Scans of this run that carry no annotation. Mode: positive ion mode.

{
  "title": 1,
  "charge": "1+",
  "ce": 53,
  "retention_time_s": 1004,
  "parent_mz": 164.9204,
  "ms2": [[56.9737, 414], [84.0316, 491], [88.8780, 469], [92.0009, 1000], [114.8912, 588], [132.0568, 514]]
}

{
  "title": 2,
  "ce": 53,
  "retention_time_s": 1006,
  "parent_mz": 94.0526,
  "ms2": [[52.0186, 1000], [72.0641, 443], [76.0539, 425], [92.0018, 689], [94.0525, 609]]
}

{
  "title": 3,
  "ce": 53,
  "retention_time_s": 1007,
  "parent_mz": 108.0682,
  "ms2": [[51.1628, 1000], [58.0678, 839], [65.7821, 900]]
}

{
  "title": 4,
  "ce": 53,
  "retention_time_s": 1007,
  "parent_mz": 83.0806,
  "ms2": [[54.9879, 819], [55.8386, 807], [57.1407, 824], [60.0837, 790], [60.5689, 899], [63.7011, 814], [66.1461, 1000], [71.3381, 933], [80.8157, 889]]
}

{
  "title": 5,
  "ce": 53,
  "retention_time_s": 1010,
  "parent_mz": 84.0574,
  "ms2": [[53.9050, 351], [56.0499, 662], [84.0558, 1000]]
}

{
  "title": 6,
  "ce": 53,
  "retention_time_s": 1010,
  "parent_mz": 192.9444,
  "ms2": [[54.8263, 938], [62.5104, 835], [71.9836, 936], [94.2447, 971], [154.3755, 1000], [158.0800, 964]]
}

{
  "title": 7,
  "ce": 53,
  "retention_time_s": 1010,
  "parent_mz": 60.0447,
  "ms2": [[60.0447, 68], [60.0560, 10], [60.0812, 1000]]
}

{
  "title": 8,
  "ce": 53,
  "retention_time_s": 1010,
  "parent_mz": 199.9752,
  "ms2": [[61.5240, 832], [68.8244, 964], [73.3973, 771], [78.4144, 888], [92.0048, 954], [100.8793, 936], [110.1172, 923], [149.5221, 1000]]
}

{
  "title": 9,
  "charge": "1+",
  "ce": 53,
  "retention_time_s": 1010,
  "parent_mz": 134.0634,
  "ms2": [[59.9906, 437], [106.0320, 286], [134.0636, 1000]]
}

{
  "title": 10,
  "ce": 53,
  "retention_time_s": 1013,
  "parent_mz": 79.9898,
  "ms2": [[63.1966, 1000], [75.1529, 879]]
}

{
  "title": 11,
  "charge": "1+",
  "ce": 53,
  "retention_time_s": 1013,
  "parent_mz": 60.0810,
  "ms2": [[60.0448, 69], [60.0811, 1000]]
}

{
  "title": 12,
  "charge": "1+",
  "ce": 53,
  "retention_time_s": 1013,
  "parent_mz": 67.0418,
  "ms2": [[52.2382, 1000], [52.3971, 981]]
}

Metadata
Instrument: Thermo Q Exactive Orbitrap
Run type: blank
Title: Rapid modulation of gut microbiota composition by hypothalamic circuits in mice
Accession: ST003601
